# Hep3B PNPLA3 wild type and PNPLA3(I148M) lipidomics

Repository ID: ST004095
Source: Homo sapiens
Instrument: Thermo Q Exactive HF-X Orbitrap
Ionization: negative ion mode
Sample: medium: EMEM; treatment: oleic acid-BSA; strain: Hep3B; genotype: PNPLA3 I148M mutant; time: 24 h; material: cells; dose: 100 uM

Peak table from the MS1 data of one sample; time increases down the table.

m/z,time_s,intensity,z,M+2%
213.911,1393,7.0e4,-,-
795.588,1393,5.0e4,-,-
843.593,1395,1.7e5,-,-
1095.853,1395,1.1e5,-,-
668.627,1396,6.0e4,-,-
732.625,1399,6.4e4,-,-
610.562,1400,8.7e4,-,-
703.591,1400,5.6e4,-,-
250.109,1400,4.3e4,-,-
247.819,1400,4.2e4,-,-
467.447,1401,3.2e5,-,-
709.646,1401,2.7e5,-,-
537.525,1401,2.0e5,1,-
523.510,1401,1.9e5,1,-
713.620,1401,1.7e5,1,-
496.482,1401,1.1e5,-,-
455.411,1401,8.8e4,1,-
792.861,1401,6.6e4,-,-
637.590,1401,6.2e4,-,-
539.505,1401,6.0e4,-,-
599.508,1401,5.4e4,-,-
566.902,1401,4.4e4,-,-
711.655,1401,4.1e4,-,-
484.445,1401,4.1e4,-,-
465.431,1401,4.1e4,-,-
481.463,1402,3.5e5,1,8
453.431,1402,3.3e5,1,-
509.494,1402,3.1e5,-,-
425.400,1402,2.6e5,-,-
581.528,1402,1.8e5,-,-
397.369,1402,1.8e5,1,-
241.996,1402,1.6e5,-,-
757.646,1402,8.4e4,1,-
594.591,1402,6.5e4,-,-
580.576,1402,6.4e4,-,-
552.545,1402,6.4e4,-,-
204.970,1402,6.2e4,-,-
685.589,1402,5.7e4,-,-
296.893,1402,5.6e4,-,-
315.254,1402,5.5e4,-,-
595.568,1402,5.0e4,-,-
242.994,1402,4.8e4,-,-
521.494,1402,4.8e4,-,-
636.639,1402,4.7e4,-,-
280.898,1402,4.2e4,-,-
412.388,1402,4.2e4,-,-
543.445,1402,4.1e4,-,-
570.518,1402,3.8e4,-,-
701.584,1403,3.2e5,-,-
369.337,1403,6.5e4,-,-
541.464,1403,6.3e4,-,-
248.948,1403,5.8e4,-,-
714.844,1403,4.2e4,-,-
719.729,1403,3.9e4,-,-
248.972,1404,3.0e5,-,-
731.622,1404,2.7e5,-,-
609.558,1404,1.6e5,-,-
468.450,1404,1.1e5,-,-
1012.875,1404,7.9e4,-,-
499.436,1404,3.5e5,-,-
214.492,1404,8.5e4,-,-
248.887,1404,7.9e4,-,-
299.259,1404,4.4e4,-,-
589.900,1404,4.1e4,-,-
249.029,1404,4.0e4,-,-
686.592,1404,3.9e4,-,-
743.596,1405,1.8e5,1,-
612.565,1405,1.1e5,-,-
627.539,1405,3.8e4,-,-
761.604,1411,5.7e4,-,-
629.443,1412,5.2e4,-,-
764.608,1413,4.0e4,-,-
720.590,1414,6.9e4,-,-
582.531,1414,6.9e4,-,-
740.848,1415,4.6e4,-,-
569.515,1418,9.1e4,-,-
690.955,1421,3.8e4,-,-
728.603,1423,7.3e4,-,-
723.686,1423,5.8e4,1,-
795.588,1424,5.8e4,-,-
816.607,1424,3.8e4,-,-
861.592,1425,1.1e5,-,-
748.619,1425,8.2e4,-,-
742.632,1425,6.5e4,-,-
649.512,1427,6.2e4,-,-
485.420,1429,1.2e5,-,-
773.642,1429,6.9e4,-,-
696.658,1429,4.9e4,-,-
777.634,1430,1.2e5,-,-
717.611,1431,4.4e4,-,-
841.627,1431,4.2e4,-,-
513.452,1432,1.2e5,-,-
695.656,1433,8.6e4,-,-
721.586,1433,5.7e4,-,-
830.593,1433,3.8e4,-,-
214.490,1434,5.2e4,-,-
553.502,1434,4.7e4,-,-
567.537,1434,3.8e4,-,-
726.645,1435,3.1e5,1,-
214.494,1435,8.0e4,-,-
248.945,1435,5.0e4,-,-
249.034,1436,4.8e4,-,-
462.323,1437,7.1e4,-,-
716.616,1437,5.0e4,-,-
741.569,1437,3.9e4,-,-
542.486,1437,4.9e4,-,-
1007.897,1438,5.2e4,-,-
501.441,1438,4.2e4,-,-
688.957,1438,4.2e4,-,-
383.353,1439,6.0e4,-,-
214.496,1439,5.1e4,-,-
497.439,1439,4.7e4,-,-
528.470,1440,2.1e5,-,-
248.945,1440,6.2e4,-,-
277.145,1440,4.1e4,-,-
611.563,1441,1.9e5,-,-
702.588,1441,1.7e5,-,-
727.600,1441,1.1e5,-,-
1029.873,1441,9.5e4,-,-
774.645,1441,3.8e4,-,-
514.454,1442,4.8e4,-,-
584.534,1443,1.3e5,-,-
510.497,1443,1.0e5,-,-
214.492,1443,8.0e4,-,-
525.471,1443,5.3e4,-,-
486.423,1443,5.0e4,-,-
529.472,1443,4.6e4,-,-
248.890,1444,5.3e4,-,-
227.982,1444,5.2e4,-,-
747.617,1445,3.2e5,-,-
471.404,1445,7.7e4,-,-
769.570,1446,1.3e5,-,-
738.583,1446,6.5e4,-,-
597.546,1446,5.2e4,-,-
513.434,1449,5.4e4,-,-
227.092,1452,5.3e4,-,-
1097.860,1452,5.1e4,-,-
214.495,1454,6.7e4,-,-
751.716,1454,4.5e4,-,-
793.629,1455,2.9e5,-,-
815.604,1455,1.6e5,-,-
471.387,1458,5.1e4,-,-
823.623,1458,4.0e4,-,-
541.485,1459,1.2e5,-,-
659.454,1459,5.0e4,-,-
571.476,1459,4.8e4,-,-
1044.856,1459,4.3e4,-,-
248.945,1460,5.3e4,-,-
1027.866,1461,3.1e5,-,-
710.650,1461,1.4e5,-,-
500.439,1462,1.4e5,-,-
1017.837,1462,4.9e4,-,-
583.531,1463,2.8e5,-,-
667.625,1463,1.0e5,-,-
249.034,1463,4.7e4,-,-
457.388,1464,8.2e4,-,-
812.586,1464,4.8e4,-,-
1030.874,1464,3.8e4,-,-
736.585,1465,1.5e5,-,-
794.633,1466,1.6e5,1,-
770.574,1466,7.2e4,-,-
713.537,1467,6.0e4,-,-
613.566,1467,3.7e4,-,-
585.534,1468,3.8e4,-,-
1141.843,1469,5.7e4,-,-
640.595,1472,7.2e4,-,-
627.539,1472,4.1e4,-,-
763.605,1473,1.1e5,-,-
811.582,1473,9.5e4,-,-
839.619,1475,1.1e5,-,-
249.031,1476,4.4e4,-,-
737.580,1477,1.2e5,-,-
840.622,1479,6.9e4,1,-
714.844,1479,3.7e4,-,-
677.544,1480,6.0e4,-,-
1008.901,1480,3.9e4,-,-
799.610,1481,1.3e5,1,-
681.615,1483,5.4e4,-,-
1079.858,1483,4.3e4,-,-
1028.869,1484,2.3e5,-,-
762.601,1485,2.2e5,-,-
774.644,1485,4.1e4,-,-
1011.871,1487,1.1e5,-,-
685.506,1487,5.6e4,-,-
1095.853,1489,1.3e5,-,-
815.562,1490,4.7e4,-,-
569.495,1490,4.2e4,-,-
581.138,1490,3.8e4,-,-
1096.857,1493,9.0e4,-,-
248.886,1493,4.5e4,-,-
735.582,1496,2.9e5,-,-
621.475,1496,4.2e4,-,-
248.973,1497,2.2e5,-,-
330.036,1497,4.0e4,-,-
1142.846,1498,5.1e4,-,-
825.633,1498,4.7e4,-,-
657.475,1499,7.5e4,-,-
781.608,1499,6.0e4,-,-
743.633,1499,4.8e4,-,-
843.593,1500,2.6e5,1,28
